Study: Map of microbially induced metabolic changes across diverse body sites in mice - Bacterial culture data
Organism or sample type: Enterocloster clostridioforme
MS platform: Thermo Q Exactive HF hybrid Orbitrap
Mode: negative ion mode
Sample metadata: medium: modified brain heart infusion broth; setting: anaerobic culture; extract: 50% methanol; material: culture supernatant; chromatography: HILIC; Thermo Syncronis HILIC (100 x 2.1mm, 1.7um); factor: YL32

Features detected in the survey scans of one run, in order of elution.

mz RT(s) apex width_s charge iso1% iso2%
116.995 108 2.2e4 9 - - -
277.859 108 1.7e4 13 - - -
279.856 109 1.7e4 14 - - -
117.043 109 1.9e4 14 - - -
224.017 109 1.2e4 16 - - -
201.087 109 9.3e3 10 - - -
284.931 110 2.6e4 15 - - -
174.977 110 9.6e3 14 - - -
99.008 111 8.0e4 13 1 4 -
257.027 111 5.5e4 12 - - -
139.001 111 3.9e4 15 - - -
217.944 111 1.5e4 11 - - -
237.914 111 1.0e4 12 - - -
146.927 112 1.6e4 11 - - -
185.006 113 3.4e4 14 - - -
199.941 113 3.3e4 14 - - -
116.995 113 2.3e4 8 - - -
273.000 113 1.0e4 11 - - -
226.071 114 8.8e4 5 1 9 -
235.917 114 3.0e4 13 - - -
281.123 114 2.5e4 23 1 12 -
215.037 114 1.6e4 36 - - -
154.974 115 9.5e3 12 - - -
133.050 116 4.1e4 14 1 6 -
527.249 118 2.6e4 18 1 27 -
100.926 119 1.5e4 19 - - -
144.066 120 7.3e4 16 1 6 -
251.921 121 1.2e4 16 - - -
75.008 121 3.2e4 10 - - -
177.040 121 1.1e4 11 - - -
246.846 121 1.0e4 19 - - -
100.926 122 1.5e4 3 - - -
295.735 122 1.2e4 13 - - -
83.025 123 5.3e4 20 - - -
202.907 123 2.4e4 57 - - -
212.936 123 1.7e4 15 - - -
251.947 123 1.5e4 15 - - -
244.849 123 1.0e4 14 - - -
226.119 125 8.0e4 27 - - -
297.732 125 1.3e4 15 1 19 -
176.874 125 8.8e3 17 - - -
139.944 126 3.9e4 19 - - -
146.927 126 1.4e4 8 - - -
84.990 126 1.4e4 18 - - -
187.072 126 1.1e4 8 - - -
230.102 127 1.9e4 11 1 14 -
227.122 127 1.0e4 24 - - -
227.103 128 3.8e4 14 - - -
100.926 128 1.6e4 5 - - -
309.105 129 1.8e4 22 1 15 -
211.071 129 1.3e4 14 - - -
212.055 130 3.2e4 9 1 8 -
90.009 131 3.6e4 30 - - -
85.999 131 1.0e4 25 - - -
190.050 132 2.4e4 10 1 12 -
144.045 132 9.1e3 11 - - -
357.165 134 9.8e3 17 1 25 -
452.213 134 1.3e4 14 - - -
468.216 135 9.3e3 6 - - -
286.946 137 1.1e4 28 - - -
345.129 138 3.6e4 12 1 17 -
169.834 138 1.8e4 21 - - -
100.926 138 1.6e4 11 - - -
171.830 138 1.5e4 17 - - -
261.063 138 9.8e3 16 - - -
187.021 139 5.7e4 25 - - -
293.074 139 4.2e4 20 - - -
451.181 140 7.0e4 12 1 21 -
467.212 140 5.7e4 14 1 23 -
167.836 140 4.7e4 17 - - -
101.024 140 2.8e4 19 - - -
261.058 140 2.3e4 17 1 9 15
239.076 140 2.2e4 12 - - -
367.110 140 2.0e4 14 1 16 -
171.831 140 1.9e4 19 - - -
226.084 140 1.6e4 16 1 15 -
489.194 140 1.4e4 13 - - -
473.163 140 1.4e4 13 1 22 -
171.040 140 1.3e4 16 - - -
186.933 140 1.0e4 22 - - -
219.959 140 9.0e3 14 - - -
105.960 140 8.6e4 80 - - -
117.919 140 7.2e4 36 - - -
169.833 140 4.4e4 20 - - -
201.957 140 2.7e4 30 - - -
259.074 140 2.4e4 17 1 12 -
325.012 140 2.2e4 15 1 11 -
204.050 140 1.7e4 18 - - -
181.097 140 1.2e4 14 - - -
275.102 140 1.1e4 20 - - -
341.043 140 1.0e4 14 - - -
155.939 140 9.4e3 86 - - -
361.160 141 2.5e4 14 - - -
326.134 141 2.0e4 23 1 18 -
146.927 141 1.4e4 6 - - -
310.103 141 1.3e4 18 - - -
225.025 141 9.2e3 19 - - -
483.244 142 1.5e4 16 1 33 -
141.019 143 2.0e4 8 - - -
121.039 143 1.8e4 19 - - -
115.897 143 1.7e4 24 - - -
332.085 143 1.6e4 22 - - -
100.926 143 1.3e4 4 - - -
225.149 143 1.0e4 15 - - -
348.116 144 1.0e4 24 - - -
119.010 145 1.2e4 17 - - -
100.926 146 1.7e4 8 - - -
100.926 148 1.4e4 5 - - -
343.149 149 5.3e4 17 1 14 -
139.944 149 3.9e4 23 - - -
146.927 149 1.5e4 5 - - -
209.066 149 1.4e4 54 - - -
141.016 149 8.7e3 27 - - -
100.926 152 1.7e4 8 - - -
206.081 155 6.6e4 13 - - -
138.019 155 1.5e4 108 - - -
129.019 155 9.5e3 9 - - -
146.927 156 1.4e4 5 - - -
202.108 156 5.7e4 14 1 8 -
117.055 157 1.2e4 14 - - -
191.057 157 1.0e4 4 - - -
117.019 159 2.4e4 7 - - -
88.040 160 5.2e4 14 - - -
100.914 160 1.7e4 47 - - -
229.118 160 1.1e4 17 - - -
192.066 161 8.8e4 18 1 10 -
228.106 162 4.3e4 19 1 5 4
139.944 163 4.6e4 19 - - -
312.119 163 1.1e4 17 - - -
146.927 164 1.3e4 5 - - -
100.926 165 1.4e4 3 - - -
295.090 165 1.1e4 16 - - -
260.103 165 1.5e4 30 1 21 -
100.926 166 1.4e4 5 - - -
198.022 169 9.6e3 3 - - -
236.092 170 1.4e4 14 1 15 -
244.027 170 9.8e3 4 - - -
116.035 171 2.3e4 6 - - -
115.897 171 1.3e4 17 - - -
146.927 171 1.2e4 8 - - -
157.871 172 1.3e4 10 - - -
197.056 173 8.1e4 18 1 8 -
153.868 174 4.4e4 30 - - -
224.802 174 3.3e4 25 - - -
155.873 174 3.0e4 19 - - -
161.045 174 2.7e4 16 - - -
155.865 174 2.7e4 27 - - -
190.011 174 1.6e4 17 1 10 -
244.027 174 1.5e4 5 - - -
216.087 174 1.5e4 11 - - -
247.809 174 1.4e4 23 - - -
204.904 174 1.1e4 30 - - -
176.038 175 7.1e4 14 - - -
123.028 175 2.8e4 14 - - -
198.022 175 2.2e4 6 - - -
313.049 175 1.6e4 11 - - -
226.801 175 9.3e3 26 - - -
221.949 176 2.8e4 14 - - -
202.907 177 3.2e4 33 - - -
244.027 177 1.5e4 7 - - -
253.793 177 1.4e4 32 - - -
184.043 177 1.3e4 14 - - -
83.025 178 6.6e4 52 - - -
116.035 178 3.8e4 14 1 5 -
225.914 178 1.1e4 29 - - -
295.128 178 1.0e4 14 1 25 -
105.989 179 8.0e4 58 - - -
244.075 180 4.3e4 24 - - -
90.009 180 3.8e4 50 - - -
188.092 181 2.3e4 23 - - -
100.926 181 1.7e4 20 - - -
146.927 181 1.4e4 8 - - -
240.134 181 1.3e4 23 - - -
176.874 181 1.2e4 29 - - -
83.025 182 5.9e4 8 - - -
212.055 182 9.4e3 16 - - -
57.975 183 1.8e4 40 - - -
231.043 184 1.8e4 15 - - -
182.045 184 1.4e4 17 - - -
115.897 184 1.3e4 18 - - -
309.108 184 9.6e3 8 - - -
146.927 185 1.3e4 6 - - -
117.055 187 3.0e4 26 - - -
251.947 188 2.7e4 34 - - -
85.999 188 1.4e4 28 - - -
212.936 189 1.7e4 56 - - -
100.926 190 1.5e4 3 - - -
106.041 190 1.3e4 16 - - -
138.019 191 2.9e4 4 - - -
312.119 192 5.4e4 7 1 13 -
188.056 192 3.5e4 18 1 9 -
334.101 192 3.2e4 6 1 16 -
189.920 192 9.2e3 39 - - -
295.090 193 4.2e4 7 1 13 -
183.113 193 1.3e4 13 - - -
143.034 193 8.7e3 16 - - -
184.934 193 8.5e4 7 1 8 -
124.001 193 7.2e4 5 - - -
181.939 193 4.0e4 5 - - -
169.025 193 3.3e4 6 - - -
191.007 193 2.7e4 5 - - -
137.024 193 2.1e4 6 - - -
146.923 193 2.0e4 5 - - -
192.928 193 1.7e4 4 - - -
109.933 193 1.2e4 35 - - -
185.949 193 1.1e4 4 - - -
249.084 193 1.0e4 8 - - -
267.942 193 9.8e3 5 - - -
238.952 193 8.8e3 5 - - -
135.894 194 5.7e4 31 1 5 25
165.055 194 5.0e4 33 1 8 -
111.020 194 4.2e4 15 - - -
100.926 194 3.5e4 5 - - -
251.921 194 3.1e4 18 - - -
309.108 194 1.8e4 9 - - -
136.051 194 1.5e4 9 - - -
151.996 194 1.4e4 8 - - -
74.962 194 1.4e4 12 - - -
146.927 194 1.3e4 6 - - -
133.014 194 1.3e4 10 - - -
140.944 194 1.2e4 10 - - -
191.019 194 9.8e3 8 - - -
110.035 195 4.0e4 7 - - -
132.900 195 2.0e4 35 - - -
144.956 195 9.1e3 13 - - -
100.952 196 3.5e4 4 - - -
100.926 196 3.1e4 3 - - -
115.944 196 2.4e4 3 - - -
500.782 196 1.6e4 16 - - -
187.022 196 1.6e4 16 - - -
83.930 196 9.7e3 27 - - -
351.845 196 9.5e3 7 - - -
297.732 196 3.6e4 5 - - -
100.914 196 3.4e4 4 - - -
117.924 196 2.7e4 24 - - -
295.735 196 2.7e4 7 - - -
198.863 196 2.3e4 11 - - -
100.926 196 2.1e4 3 - - -
245.848 196 1.7e4 10 - - -
144.891 196 1.5e4 8 - - -
232.824 196 1.5e4 10 - - -
202.856 196 1.4e4 12 - - -
128.928 196 1.3e4 13 - - -
244.847 197 7.8e4 7 - - -
236.816 197 4.3e4 9 - - -
214.107 197 4.0e4 8 1 10 -
235.819 197 3.5e4 7 - - -
194.905 197 3.0e4 21 - - -
115.897 197 2.4e4 4 - - -
146.927 197 2.3e4 20 - - -
253.793 197 1.9e4 7 - - -
299.729 197 1.6e4 6 - - -
129.936 197 1.4e4 27 - - -
255.790 197 1.1e4 7 - - -
187.097 197 8.9e3 17 - - -
201.858 198 6.1e4 9 - - -
246.846 198 3.8e4 33 - - -
182.988 198 2.5e4 4 - - -
199.850 198 1.6e4 10 - - -
310.840 198 1.4e4 7 - - -
144.890 198 1.3e4 36 - - -
343.138 198 1.3e4 18 - - -
543.779 198 1.1e4 14 - - -
212.910 198 1.1e4 21 - - -
101.941 198 1.1e4 47 - - -
280.079 198 1.0e4 9 - - -
237.816 198 1.0e4 10 - - -
498.782 198 1.0e4 18 - - -
102.937 199 2.9e4 20 - - -
310.103 199 2.4e4 12 1 15 -
332.085 199 1.3e4 10 - - -
293.074 199 3.8e4 11 1 12 -
309.108 199 3.1e4 10 1 19 12
100.914 199 3.0e4 9 - - -
263.102 199 2.2e4 16 1 18 -
261.063 199 2.0e4 10 - - -
230.102 199 1.9e4 10 - - -
451.181 199 9.6e3 9 - - -
115.897 200 2.3e4 5 - - -
182.006 200 1.9e4 9 - - -
100.952 201 3.0e4 12 - - -
115.943 201 2.1e4 12 - - -
144.955 201 1.5e4 23 - - -
296.087 202 9.4e3 10 - - -
279.058 203 3.1e4 11 1 13 -
318.069 203 1.5e4 10 - - -
250.107 203 1.5e4 10 - - -
243.043 203 1.4e4 7 - - -
219.076 203 1.2e4 13 - - -
437.166 203 9.8e3 8 - - -
167.082 203 9.3e3 9 - - -
181.071 204 2.5e4 14 - - -
248.843 204 1.2e4 30 - - -
229.118 204 9.7e3 15 - - -
198.807 204 1.3e4 34 - - -
218.102 205 4.7e4 25 1 12 -
100.926 205 2.4e4 3 - - -
250.071 205 1.5e4 8 - - -
325.139 205 1.3e4 9 - - -
320.085 205 9.0e3 8 - - -
281.074 206 1.7e4 9 - - -
167.055 206 1.4e4 13 - - -
118.926 206 1.2e4 10 - - -
298.103 207 1.2e4 9 - - -
109.999 207 3.4e4 5 - - -
209.066 207 2.6e4 13 - - -
125.928 207 1.4e4 4 - - -
135.031 208 8.3e4 10 1 4 -
121.981 208 3.5e4 4 - - -
212.055 208 3.3e4 9 1 10 -
115.897 208 1.9e4 8 - - -
170.045 208 1.1e4 10 - - -
144.891 209 1.0e4 9 - - -
226.829 210 6.1e4 10 - - -
243.097 210 4.9e4 7 1 12 -
329.134 210 4.8e4 10 1 16 -
224.802 210 4.3e4 8 - - -
244.849 210 3.7e4 33 - - -
157.025 210 3.4e4 6 - - -
289.742 210 1.3e4 10 - - -
226.799 210 9.7e3 6 - - -
100.914 210 2.3e4 9 - - -
226.801 210 1.7e4 7 - - -
380.712 210 1.6e4 8 - - -
158.045 210 1.6e4 6 - - -
287.745 210 1.5e4 7 - - -
93.009 210 1.2e4 11 - - -
83.025 211 4.3e4 33 - - -
266.063 211 3.6e4 6 1 10 -
115.897 211 1.7e4 10 - - -
351.079 211 9.7e3 5 - - -
144.045 212 1.6e4 10 - - -
276.111 212 1.1e4 13 - - -
344.006 212 1.0e4 5 - - -
160.061 213 1.9e4 8 - - -
273.901 213 1.4e4 12 - - -
394.139 213 9.2e3 8 - - -
98.949 213 2.6e4 7 - - -
59.996 213 2.1e4 4 - - -
286.139 214 1.2e4 12 - - -
96.960 215 4.5e4 10 - - -
124.954 215 2.8e4 8 - - -
274.118 215 2.0e4 10 - - -
100.915 215 1.7e4 5 - - -
100.952 215 1.6e4 11 - - -
115.944 215 1.6e4 15 - - -
329.074 215 1.2e4 7 - - -
346.103 216 1.6e4 8 - - -
243.080 216 1.3e4 11 - - -
103.040 216 7.0e4 49 - - -
84.990 216 6.2e4 16 - - -
129.019 216 5.8e4 6 - - -
222.810 216 2.9e4 9 - - -
220.064 216 1.6e4 5 - - -
330.075 216 9.8e3 7 - - -
100.926 218 3.1e4 16 - - -
174.076 218 2.7e4 8 - - -
173.045 218 2.0e4 8 - - -
323.968 218 8.8e3 19 - - -
61.988 219 6.1e4 21 - - -
102.019 219 4.8e4 24 - - -
272.103 219 4.0e4 10 1 13 -
399.150 221 3.5e4 5 1 16 -
107.025 221 2.8e4 6 - - -
258.108 221 2.8e4 7 1 12 -
318.108 221 2.6e4 10 - - -
298.996 221 2.6e4 8 - - -
221.053 221 2.3e4 9 - - -
373.171 221 1.8e4 6 - - -
257.030 221 1.6e4 8 - - -
283.032 221 1.1e4 7 - - -
421.132 221 9.6e3 5 - - -
139.051 221 9.0e3 8 - - -
94.004 222 8.6e4 16 - - -
306.069 222 3.2e4 7 - - -
284.087 222 3.1e4 7 - - -
115.003 222 2.4e4 4 - - -
155.082 222 2.1e4 7 - - -
200.069 222 1.7e4 7 - - -
241.079 222 1.6e4 8 - - -
311.085 222 1.5e4 10 - - -
422.116 222 1.4e4 7 - - -
415.043 222 1.0e4 6 - - -
321.108 222 1.0e4 9 - - -
236.092 222 6.9e4 7 1 15 -
235.048 222 1.2e4 8 - - -
138.055 222 9.6e3 7 - - -
231.043 223 2.3e4 6 - - -
100.914 223 1.7e4 20 - - -
196.072 223 1.5e4 9 - - -
111.045 223 9.5e3 6 - - -
245.092 223 9.0e3 7 - - -
161.045 224 7.4e4 44 - - -
222.810 224 6.4e4 7 - - -
155.034 224 5.8e4 6 1 8 -
306.093 225 5.8e4 22 1 10 -
398.101 225 1.1e4 6 - - -
116.035 225 4.2e4 14 - - -
119.036 225 2.5e4 4 - - -
266.826 225 1.7e4 3 - - -
